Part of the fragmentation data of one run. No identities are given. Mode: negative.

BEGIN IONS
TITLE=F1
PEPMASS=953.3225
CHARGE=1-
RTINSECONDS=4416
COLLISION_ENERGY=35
326.313 161
372.371 128
473.407 203
597.349 358
598.350 224
756.247 697
757.218 739
758.320 999
777.543 384
778.295 525
826.187 117
830.378 254
906.474 360
936.329 337
END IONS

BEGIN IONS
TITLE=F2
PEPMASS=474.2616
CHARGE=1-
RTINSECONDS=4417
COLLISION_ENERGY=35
214.130 22
277.265 999
END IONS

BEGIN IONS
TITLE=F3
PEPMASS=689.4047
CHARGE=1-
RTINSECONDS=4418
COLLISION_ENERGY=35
377.220 80
383.150 76
415.328 217
508.390 176
539.385 290
542.384 111
561.258 134
583.174 285
597.432 530
601.528 134
605.123 170
643.110 999
645.122 630
671.137 346
END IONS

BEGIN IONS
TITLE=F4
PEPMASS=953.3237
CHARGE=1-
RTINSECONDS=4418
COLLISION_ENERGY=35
342.940 122
532.383 135
561.404 125
597.586 150
598.297 223
757.324 668
758.237 999
777.307 275
778.325 633
812.048 152
905.695 117
906.311 188
910.425 133
936.147 180
END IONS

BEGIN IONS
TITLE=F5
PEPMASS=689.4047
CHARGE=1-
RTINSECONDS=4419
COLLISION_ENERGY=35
356.945 64
398.252 88
488.002 78
528.666 80
578.053 65
580.437 70
605.390 85
606.330 67
608.410 88
630.190 148
643.447 167
644.248 999
646.054 366
658.448 82
END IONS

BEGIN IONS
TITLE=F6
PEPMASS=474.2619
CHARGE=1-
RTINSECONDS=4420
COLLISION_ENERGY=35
214.110 24
277.259 999
END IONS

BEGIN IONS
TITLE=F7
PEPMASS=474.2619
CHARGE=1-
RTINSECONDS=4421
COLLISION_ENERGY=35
277.315 999
278.282 200
END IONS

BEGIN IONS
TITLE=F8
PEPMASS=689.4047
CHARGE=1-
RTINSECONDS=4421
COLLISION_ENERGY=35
273.283 301
379.331 308
445.016 454
448.305 364
472.377 442
486.968 427
499.528 327
598.681 428
602.278 280
606.501 417
626.713 699
644.268 999
646.245 534
664.936 737
END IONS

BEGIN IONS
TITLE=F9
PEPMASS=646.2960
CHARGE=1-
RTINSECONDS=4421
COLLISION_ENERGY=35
254.082 180
272.193 999
307.882 50
373.361 180
439.290 20
512.414 25
524.213 27
535.074 23
539.978 23
608.361 28
610.739 36
627.573 44
628.348 22
END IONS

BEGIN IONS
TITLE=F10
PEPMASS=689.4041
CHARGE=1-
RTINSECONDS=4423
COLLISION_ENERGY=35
401.201 326
506.293 270
522.127 230
577.826 357
580.671 507
598.693 595
604.215 280
608.235 284
628.296 327
643.963 900
644.633 371
646.244 999
648.216 308
669.928 470
END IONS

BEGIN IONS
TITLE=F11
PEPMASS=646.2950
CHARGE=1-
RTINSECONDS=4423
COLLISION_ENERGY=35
210.155 35
254.174 175
272.140 999
274.011 20
291.211 26
292.991 35
308.199 160
373.341 172
582.164 47
602.581 51
628.750 98
637.015 23
END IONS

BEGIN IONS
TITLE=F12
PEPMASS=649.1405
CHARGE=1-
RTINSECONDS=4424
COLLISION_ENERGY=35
274.070 38
321.110 49
414.226 64
415.300 49
533.190 91
559.602 58
590.474 44
603.809 95
604.576 259
605.664 67
606.343 999
631.589 105
632.519 37
645.287 38
END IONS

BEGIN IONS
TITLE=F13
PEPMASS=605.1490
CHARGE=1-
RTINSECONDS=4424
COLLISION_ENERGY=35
269.172 999
443.334 75
455.157 22
473.347 260
545.219 427
558.344 66
559.406 59
563.303 753
567.406 23
587.292 48
END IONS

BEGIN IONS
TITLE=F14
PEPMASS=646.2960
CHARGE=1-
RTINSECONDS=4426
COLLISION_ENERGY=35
254.070 167
272.079 999
306.120 74
307.078 37
308.147 158
360.381 35
373.385 275
545.243 44
571.789 35
582.258 38
600.612 52
610.318 146
618.241 58
628.196 42
END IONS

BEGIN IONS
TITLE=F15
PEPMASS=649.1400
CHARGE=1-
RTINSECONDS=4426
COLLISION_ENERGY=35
274.105 60
351.408 132
377.832 75
414.242 51
505.435 53
519.509 62
566.453 130
590.460 210
604.225 423
606.228 999
611.392 64
621.302 129
622.299 94
631.823 114
END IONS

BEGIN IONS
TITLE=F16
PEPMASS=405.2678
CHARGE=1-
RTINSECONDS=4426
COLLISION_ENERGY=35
341.321 190
359.229 999
361.294 58
387.274 177
395.810 22
END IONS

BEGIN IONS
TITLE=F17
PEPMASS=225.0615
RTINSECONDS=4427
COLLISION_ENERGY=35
153.142 28
165.185 30
167.027 26
179.018 365
181.183 37
207.019 999
209.008 91
210.142 23
END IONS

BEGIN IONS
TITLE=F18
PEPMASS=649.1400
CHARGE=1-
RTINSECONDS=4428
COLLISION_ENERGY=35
272.114 95
561.508 33
575.226 32
584.474 24
589.039 25
603.279 61
605.279 999
612.735 34
631.326 42
END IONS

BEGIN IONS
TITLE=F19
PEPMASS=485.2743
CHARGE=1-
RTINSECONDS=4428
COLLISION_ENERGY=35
249.217 999
253.121 126
440.718 21
449.297 27
466.947 33
469.339 38
470.346 31
END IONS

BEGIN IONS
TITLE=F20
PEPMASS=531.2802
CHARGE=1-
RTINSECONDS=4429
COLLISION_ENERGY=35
206.883 41
235.038 69
250.268 330
251.201 224
255.269 41
416.334 107
452.234 39
485.025 48
486.468 223
487.121 999
489.231 116
497.350 38
501.119 240
515.525 52
END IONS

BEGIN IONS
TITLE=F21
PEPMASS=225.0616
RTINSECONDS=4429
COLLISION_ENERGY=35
165.106 67
178.993 367
181.110 69
207.091 999
208.964 148
END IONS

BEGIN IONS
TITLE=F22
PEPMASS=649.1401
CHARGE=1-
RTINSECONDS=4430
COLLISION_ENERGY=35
272.203 112
306.148 30
374.388 36
447.181 35
457.118 29
515.309 29
553.388 40
592.880 29
602.628 47
605.317 999
612.502 31
613.273 28
619.071 43
631.348 53
END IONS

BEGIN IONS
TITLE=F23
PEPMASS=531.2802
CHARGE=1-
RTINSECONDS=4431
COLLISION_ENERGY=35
247.171 56
249.241 310
251.276 277
253.080 30
255.010 55
425.116 31
471.380 43
485.279 87
487.145 999
489.353 49
496.224 34
498.432 30
501.297 43
515.271 83
END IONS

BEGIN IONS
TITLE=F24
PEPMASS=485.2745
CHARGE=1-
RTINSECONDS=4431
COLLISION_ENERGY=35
249.262 999
253.096 97
469.366 41
470.311 26
END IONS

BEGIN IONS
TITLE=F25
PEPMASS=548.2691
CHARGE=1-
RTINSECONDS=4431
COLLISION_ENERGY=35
195.770 161
329.937 87
350.131 85
436.321 201
460.421 565
464.134 342
474.321 999
478.443 178
488.270 262
503.139 264
512.340 143
516.474 279
519.197 87
538.712 196
END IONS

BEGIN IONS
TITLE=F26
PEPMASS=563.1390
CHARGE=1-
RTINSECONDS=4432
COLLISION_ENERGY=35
269.063 999
311.268 34
333.337 23
365.440 21
431.310 239
443.122 30
END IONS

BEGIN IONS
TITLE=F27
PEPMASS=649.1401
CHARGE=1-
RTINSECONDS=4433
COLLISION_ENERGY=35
299.081 34
378.281 21
399.391 28
447.032 28
589.129 54
602.461 45
603.582 43
605.248 999
631.301 106
END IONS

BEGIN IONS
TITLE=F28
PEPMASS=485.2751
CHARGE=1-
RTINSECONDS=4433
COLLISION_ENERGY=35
235.001 27
249.201 999
253.091 148
280.239 25
441.531 25
467.550 25
469.338 37
470.377 23
END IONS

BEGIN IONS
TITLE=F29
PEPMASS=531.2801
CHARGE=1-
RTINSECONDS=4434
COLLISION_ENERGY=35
191.096 49
249.270 385
250.243 280
255.185 52
399.112 54
416.196 46
427.508 52
457.393 50
485.318 64
486.363 148
487.297 999
489.570 42
501.161 327
516.182 62
END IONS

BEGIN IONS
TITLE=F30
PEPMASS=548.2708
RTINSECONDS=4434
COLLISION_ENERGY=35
359.224 570
411.232 393
434.394 273
452.310 814
458.259 673
462.549 220
474.296 286
488.509 886
502.237 652
504.277 87
516.479 160
530.274 999
531.307 464
END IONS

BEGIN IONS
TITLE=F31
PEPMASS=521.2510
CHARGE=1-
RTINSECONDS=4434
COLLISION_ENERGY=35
172.076 37
343.305 551
385.252 67
389.328 74
433.091 42
441.284 46
455.249 43
456.209 71
458.650 65
475.430 106
477.319 48
484.913 138
489.373 158
503.420 999
END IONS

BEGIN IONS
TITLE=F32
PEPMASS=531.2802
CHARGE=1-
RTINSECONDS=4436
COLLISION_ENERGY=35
235.161 24
236.086 21
249.252 314
253.125 62
254.150 64
485.421 165
486.219 999
END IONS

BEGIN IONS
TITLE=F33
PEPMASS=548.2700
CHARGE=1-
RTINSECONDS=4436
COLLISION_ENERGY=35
227.020 351
274.203 826
327.261 325
408.779 216
425.445 391
449.685 821
469.497 999
485.185 264
488.241 888
502.126 623
503.283 241
512.324 318
530.473 668
531.312 272
END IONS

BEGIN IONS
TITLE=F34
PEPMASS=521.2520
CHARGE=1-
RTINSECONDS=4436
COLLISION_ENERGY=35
299.176 29
343.398 369
368.437 63
397.239 22
405.436 41
437.318 134
459.476 134
472.953 37
475.505 41
477.146 131
485.502 85
493.404 35
494.135 24
503.420 999
END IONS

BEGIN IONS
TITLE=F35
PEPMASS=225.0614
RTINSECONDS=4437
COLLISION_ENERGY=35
164.818 23
178.926 267
181.099 65
207.131 999
209.154 53
END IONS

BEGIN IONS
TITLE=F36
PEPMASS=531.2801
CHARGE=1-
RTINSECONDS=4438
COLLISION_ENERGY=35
249.219 255
250.204 314
253.212 64
253.989 24
486.049 999
END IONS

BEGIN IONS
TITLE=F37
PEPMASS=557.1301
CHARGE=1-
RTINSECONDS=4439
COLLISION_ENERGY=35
423.281 21
471.479 27
513.131 999
538.116 27
539.216 91
END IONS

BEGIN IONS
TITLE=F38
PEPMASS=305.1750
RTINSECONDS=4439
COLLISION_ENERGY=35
125.019 125
135.044 144
189.205 25
207.102 35
209.143 37
221.045 27
233.164 35
243.200 59
249.136 837
261.157 44
263.256 112
269.196 126
286.183 109
287.182 999
END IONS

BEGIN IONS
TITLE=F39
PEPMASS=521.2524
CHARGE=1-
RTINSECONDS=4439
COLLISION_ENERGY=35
193.114 22
277.328 46
340.984 29
343.277 344
357.651 32
411.282 45
437.256 26
445.699 29
447.227 39
458.050 45
459.327 45
477.268 80
503.382 999
504.388 46
END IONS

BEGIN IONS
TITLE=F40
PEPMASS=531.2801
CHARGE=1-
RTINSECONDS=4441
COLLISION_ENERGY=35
249.240 228
250.271 457
253.132 78
254.144 23
425.113 22
486.048 999
496.210 23
END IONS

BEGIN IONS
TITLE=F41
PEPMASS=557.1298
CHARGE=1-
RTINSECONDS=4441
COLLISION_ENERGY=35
346.154 27
423.359 33
513.246 999
525.417 22
END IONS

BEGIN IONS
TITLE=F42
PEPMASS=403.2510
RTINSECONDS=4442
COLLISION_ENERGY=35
171.081 48
187.195 56
218.933 55
231.165 117
289.154 54
301.015 102
329.171 45
339.199 688
357.382 999
358.831 67
371.169 864
374.995 81
385.297 425
388.412 65
END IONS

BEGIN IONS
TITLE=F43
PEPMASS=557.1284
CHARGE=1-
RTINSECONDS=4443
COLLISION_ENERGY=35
346.076 44
471.089 31
513.147 999
539.498 57
541.636 31
END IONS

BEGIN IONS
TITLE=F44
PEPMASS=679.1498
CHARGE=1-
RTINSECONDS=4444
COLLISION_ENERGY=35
463.336 38
543.219 31
618.929 21
623.591 34
632.974 30
634.621 21
635.289 999
660.774 38
661.649 33
END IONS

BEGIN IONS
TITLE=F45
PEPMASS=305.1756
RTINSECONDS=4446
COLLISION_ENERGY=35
125.065 73
135.029 129
159.046 25
207.144 39
209.122 47
221.129 55
233.202 28
243.273 27
249.234 746
261.082 56
263.160 78
269.116 115
286.249 111
287.218 999
END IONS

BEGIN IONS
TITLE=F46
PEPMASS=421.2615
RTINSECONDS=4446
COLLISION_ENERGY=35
198.832 38
292.889 41
317.012 52
321.049 123
333.213 96
336.926 97
339.308 561
352.904 49
357.309 999
359.367 67
375.062 210
376.961 83
377.654 206
403.041 469
END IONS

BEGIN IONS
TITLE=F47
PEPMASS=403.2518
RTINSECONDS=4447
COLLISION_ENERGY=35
170.915 85
185.141 36
205.055 37
213.037 35
231.201 59
246.997 27
339.320 641
357.232 999
359.080 36
371.231 178
384.349 28
385.362 242
386.329 49
397.420 52
END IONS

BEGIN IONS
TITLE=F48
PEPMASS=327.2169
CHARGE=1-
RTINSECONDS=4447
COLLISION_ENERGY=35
183.214 67
184.027 26
197.086 95
199.107 60
201.188 106
213.133 110
242.964 54
245.267 59
263.310 38
265.153 135
283.355 65
285.272 42
291.252 253
309.234 999
END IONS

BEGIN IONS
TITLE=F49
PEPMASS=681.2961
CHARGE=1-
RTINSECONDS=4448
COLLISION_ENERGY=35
297.263 121
491.153 178
508.739 255
509.557 203
532.901 170
551.234 865
565.447 143
593.041 999
605.348 194
634.944 220
637.273 922
638.553 381
659.534 160
663.203 347
END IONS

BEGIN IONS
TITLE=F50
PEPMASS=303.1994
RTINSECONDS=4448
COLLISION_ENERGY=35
285.261 999
287.116 26
END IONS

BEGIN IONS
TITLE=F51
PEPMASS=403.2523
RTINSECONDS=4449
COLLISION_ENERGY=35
171.126 178
230.929 217
261.295 36
313.660 54
316.934 36
323.149 63
339.301 880
341.413 57
357.292 999
359.169 150
371.162 491
375.166 45
385.241 185
388.223 95
END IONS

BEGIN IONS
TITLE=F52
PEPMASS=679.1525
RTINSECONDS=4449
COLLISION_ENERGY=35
305.324 25
469.543 28
553.271 36
590.785 33
603.340 28
605.223 30
632.484 32
635.325 999
641.409 24
642.738 29
643.417 32
660.941 49
669.978 75
END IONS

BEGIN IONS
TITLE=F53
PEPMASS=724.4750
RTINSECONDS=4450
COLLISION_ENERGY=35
367.178 33
370.076 50
480.430 43
484.370 21
545.281 25
659.873 49
664.471 999
697.027 26
706.067 201
707.105 70
END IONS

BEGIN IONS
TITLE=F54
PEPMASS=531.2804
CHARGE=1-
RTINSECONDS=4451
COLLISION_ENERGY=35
235.070 22
249.272 434
253.166 108
435.275 28
485.178 999
487.781 24
496.174 23
512.972 47
516.190 21
END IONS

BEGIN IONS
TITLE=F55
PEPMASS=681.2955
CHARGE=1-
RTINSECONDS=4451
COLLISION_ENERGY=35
425.368 57
467.163 145
473.155 72
491.217 51
509.130 528
532.961 58
546.294 39
551.121 672
593.171 999
607.598 73
617.621 61
634.937 404
637.295 302
662.812 45
END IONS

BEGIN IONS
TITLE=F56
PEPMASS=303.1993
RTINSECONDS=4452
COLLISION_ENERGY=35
285.231 999
287.181 30
END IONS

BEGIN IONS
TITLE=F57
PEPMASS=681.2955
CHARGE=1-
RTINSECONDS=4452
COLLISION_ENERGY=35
205.942 274
509.009 233
510.223 999
551.027 656
552.074 643
593.462 696
594.234 973
613.796 147
636.050 318
638.164 227
640.328 167
650.434 181
663.422 190
664.468 427
END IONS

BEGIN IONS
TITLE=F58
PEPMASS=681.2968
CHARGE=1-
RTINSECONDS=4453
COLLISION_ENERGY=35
360.257 28
407.182 42
449.017 70
467.103 26
491.148 63
509.212 387
551.062 724
593.118 999
596.951 24
605.098 22
634.987 248
637.255 258
645.187 33
663.536 41
END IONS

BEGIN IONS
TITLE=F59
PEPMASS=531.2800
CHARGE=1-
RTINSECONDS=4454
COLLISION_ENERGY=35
249.296 336
253.257 48
257.919 20
369.125 23
387.121 38
444.937 22
485.148 999
487.279 121
488.113 55
495.294 24
496.194 62
513.515 91
END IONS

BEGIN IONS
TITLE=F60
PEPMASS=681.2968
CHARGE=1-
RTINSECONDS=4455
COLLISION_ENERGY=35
507.458 78
509.218 230
510.138 250
511.326 74
551.105 341
551.980 835
563.329 99
582.997 109
593.078 354
593.890 999
594.510 350
636.138 410
638.243 257
664.383 156
END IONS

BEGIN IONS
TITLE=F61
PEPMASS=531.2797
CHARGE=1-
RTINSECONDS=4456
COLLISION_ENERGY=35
249.158 401
253.164 122
321.140 37
330.758 43
331.402 29
381.099 65
383.330 31
469.527 102
485.207 999
513.238 184
END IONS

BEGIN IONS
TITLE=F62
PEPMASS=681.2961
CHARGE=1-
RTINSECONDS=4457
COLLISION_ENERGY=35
323.220 68
466.766 68
509.710 180
510.458 223
526.635 144
551.048 307
552.125 710
553.448 82
566.560 76
593.238 370
594.187 999
635.513 62
636.455 204
664.163 124
END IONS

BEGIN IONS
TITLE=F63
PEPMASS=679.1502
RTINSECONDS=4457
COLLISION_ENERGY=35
575.742 26
624.390 41
632.927 20
635.358 999
643.156 41
646.726 27
END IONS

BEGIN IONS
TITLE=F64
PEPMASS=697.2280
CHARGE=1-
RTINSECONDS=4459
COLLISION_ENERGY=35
323.015 216
340.296 115
341.337 180
395.283 128
457.228 125
485.233 90
501.268 999
503.275 88
517.452 86
521.287 887
545.276 108
563.518 81
653.451 124
679.562 193
END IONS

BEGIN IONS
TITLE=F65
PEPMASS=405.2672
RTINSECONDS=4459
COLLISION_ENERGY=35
320.202 22
343.322 20
359.309 999
361.178 61
387.235 120
END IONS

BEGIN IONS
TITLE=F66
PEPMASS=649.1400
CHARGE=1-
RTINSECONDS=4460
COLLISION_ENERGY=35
246.915 97
381.182 193
432.365 86
452.308 158
475.564 80
545.131 97
549.663 81
550.826 121
582.151 87
590.435 331
604.097 373
606.208 999
613.563 172
632.106 142
END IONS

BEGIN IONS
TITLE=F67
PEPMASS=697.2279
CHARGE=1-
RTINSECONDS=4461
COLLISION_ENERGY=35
310.993 120
323.208 71
367.302 77
395.302 90
457.124 79
489.320 80
501.206 999
503.374 121
519.268 107
521.341 465
551.270 134
651.161 63
653.388 182
679.373 57
END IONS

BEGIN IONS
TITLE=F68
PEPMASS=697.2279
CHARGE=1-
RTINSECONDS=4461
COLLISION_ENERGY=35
341.388 202
395.212 310
458.081 135
489.112 169
501.281 914
502.268 999
520.567 338
521.443 894
522.224 379
552.168 139
651.380 215
654.338 220
678.745 153
680.506 226
END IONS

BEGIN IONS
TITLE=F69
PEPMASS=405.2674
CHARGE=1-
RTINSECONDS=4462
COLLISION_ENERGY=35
320.345 38
341.394 317
345.014 39
359.369 999
387.168 87
END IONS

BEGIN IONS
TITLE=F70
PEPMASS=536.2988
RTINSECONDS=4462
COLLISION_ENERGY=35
339.271 37
476.380 999
492.233 23
498.341 21
504.372 21
518.346 50
519.491 31
END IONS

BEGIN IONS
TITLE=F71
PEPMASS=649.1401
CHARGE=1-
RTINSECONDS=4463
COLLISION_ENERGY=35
197.026 89
229.922 46
329.133 48
483.442 47
516.902 83
565.480 59
587.822 136
588.880 43
590.490 118
603.865 82
604.609 82
606.194 999
618.395 41
631.564 202
END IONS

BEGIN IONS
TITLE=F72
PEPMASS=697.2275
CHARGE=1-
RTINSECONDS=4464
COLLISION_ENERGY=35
297.306 41
323.279 78
339.062 47
341.264 124
351.165 54
395.196 168
457.198 70
489.252 41
501.282 999
503.359 59
519.185 96
521.347 543
551.375 42
653.322 148
END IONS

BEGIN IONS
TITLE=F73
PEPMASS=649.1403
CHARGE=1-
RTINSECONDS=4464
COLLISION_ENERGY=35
265.121 25
339.128 24
347.131 25
505.476 23
565.231 22
581.491 36
603.047 31
605.313 999
631.490 23
END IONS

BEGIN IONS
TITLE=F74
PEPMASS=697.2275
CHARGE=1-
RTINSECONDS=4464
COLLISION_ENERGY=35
340.390 79
341.169 116
395.174 193
396.308 108
489.475 93
501.252 999
502.168 300
519.290 136
520.334 70
521.273 449
522.369 194
651.267 53
653.302 114
679.474 60
END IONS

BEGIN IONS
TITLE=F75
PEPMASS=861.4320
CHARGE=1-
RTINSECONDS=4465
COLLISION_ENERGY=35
323.118 304
363.345 252
539.963 515
543.914 361
584.930 346
601.617 414
718.063 595
777.145 999
790.331 267
801.486 526
815.540 445
822.408 352
843.400 764
845.630 413
END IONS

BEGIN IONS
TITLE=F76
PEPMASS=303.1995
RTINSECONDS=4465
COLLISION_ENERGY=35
285.210 999
287.213 42
END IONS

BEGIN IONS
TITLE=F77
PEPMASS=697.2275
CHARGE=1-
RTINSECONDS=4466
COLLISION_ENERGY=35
340.226 74
395.272 169
457.265 85
489.225 76
501.212 999
502.195 336
519.246 117
521.271 498
522.357 208
552.262 69
651.232 62
653.372 93
654.413 72
680.304 64
END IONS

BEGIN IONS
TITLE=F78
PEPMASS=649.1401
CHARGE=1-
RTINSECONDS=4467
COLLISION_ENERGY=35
311.197 37
446.988 20
448.150 23
538.895 30
585.438 59
602.800 44
605.266 999
631.700 23
END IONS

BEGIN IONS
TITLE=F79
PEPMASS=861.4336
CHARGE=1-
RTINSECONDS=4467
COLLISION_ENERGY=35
348.359 130
597.478 326
672.305 340
717.543 200
728.683 324
757.155 152
796.011 542
799.198 149
812.856 125
814.711 999
831.534 390
842.559 574
843.319 840
844.931 191
END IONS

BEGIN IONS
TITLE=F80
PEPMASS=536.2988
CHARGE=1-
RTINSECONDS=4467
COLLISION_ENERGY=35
476.319 999
476.964 20
518.888 28
END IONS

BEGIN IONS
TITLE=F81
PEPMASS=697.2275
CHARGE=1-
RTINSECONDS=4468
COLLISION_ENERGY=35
341.210 122
342.041 114
395.189 128
396.185 243
501.297 276
502.247 999
503.329 364
521.355 231
522.338 257
523.233 213
538.378 116
652.399 108
655.265 145
680.253 120
END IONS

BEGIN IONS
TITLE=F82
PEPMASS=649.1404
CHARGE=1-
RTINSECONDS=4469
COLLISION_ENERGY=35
217.051 23
375.448 34
445.419 21
467.120 25
512.466 25
575.154 37
602.747 26
605.230 999
610.404 22
613.551 53
616.401 21
END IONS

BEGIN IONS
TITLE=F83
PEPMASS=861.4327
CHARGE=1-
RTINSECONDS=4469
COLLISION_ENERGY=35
516.300 433
573.306 999
583.287 934
684.190 644
691.394 457
763.047 326
783.346 323
790.429 477
798.249 473
814.712 432
817.085 389
833.608 299
843.651 991
856.291 334
END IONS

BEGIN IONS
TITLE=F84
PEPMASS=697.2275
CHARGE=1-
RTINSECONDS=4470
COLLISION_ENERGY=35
341.730 151
343.013 113
501.271 509
502.252 999
503.211 518
521.193 116
522.344 636
523.272 627
553.528 180
615.288 118
653.487 152
654.446 153
655.451 195
681.115 194
END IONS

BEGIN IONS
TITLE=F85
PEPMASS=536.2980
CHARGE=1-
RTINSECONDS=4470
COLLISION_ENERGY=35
476.391 999
490.107 20
491.824 35
498.162 30
504.485 23
518.356 20
END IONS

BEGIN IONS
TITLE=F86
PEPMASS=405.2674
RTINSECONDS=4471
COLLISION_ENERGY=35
341.407 265
343.179 20
359.328 999
361.054 34
387.345 75
END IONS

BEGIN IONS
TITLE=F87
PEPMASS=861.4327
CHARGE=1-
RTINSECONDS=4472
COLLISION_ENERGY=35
323.314 215
559.444 278
701.761 385
715.681 498
765.558 282
766.831 288
777.528 381
788.357 312
800.626 374
816.074 413
817.728 640
826.403 406
832.429 379
844.565 999
END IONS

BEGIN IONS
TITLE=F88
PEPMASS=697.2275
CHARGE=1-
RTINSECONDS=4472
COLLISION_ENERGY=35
341.155 165
342.191 134
396.231 89
501.276 89
502.269 999
503.251 403
519.233 131
520.601 160
522.252 410
523.289 280
614.610 138
652.440 145
680.472 108
689.979 94
END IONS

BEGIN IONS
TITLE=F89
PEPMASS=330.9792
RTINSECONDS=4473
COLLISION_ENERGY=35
181.000 65
285.043 106
312.195 70
313.286 999
315.191 47
END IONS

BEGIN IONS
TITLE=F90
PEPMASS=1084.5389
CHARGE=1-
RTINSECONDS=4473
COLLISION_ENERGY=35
382.839 190
540.331 146
660.483 95
665.402 224
744.575 108
764.379 185
774.520 64
954.507 264
986.291 80
1008.766 346
1036.298 241
1048.546 542
1054.756 496
1066.397 999
END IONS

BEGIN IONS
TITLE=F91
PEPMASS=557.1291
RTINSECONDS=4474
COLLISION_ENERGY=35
346.150 69
459.317 25
471.216 72
513.217 999
538.530 35
539.544 32
END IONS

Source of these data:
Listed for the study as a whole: Petroselinum crispum, blank sample
Instrument: LTQ-FT (Thermo Fisher Scientific)
This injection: tissue: shoot; organism: Petroselinum crispum; cultivar: Paramount; treatment: cultivation shelf grown, 34S labeled
Dataset: LC-MS analysis of parsley
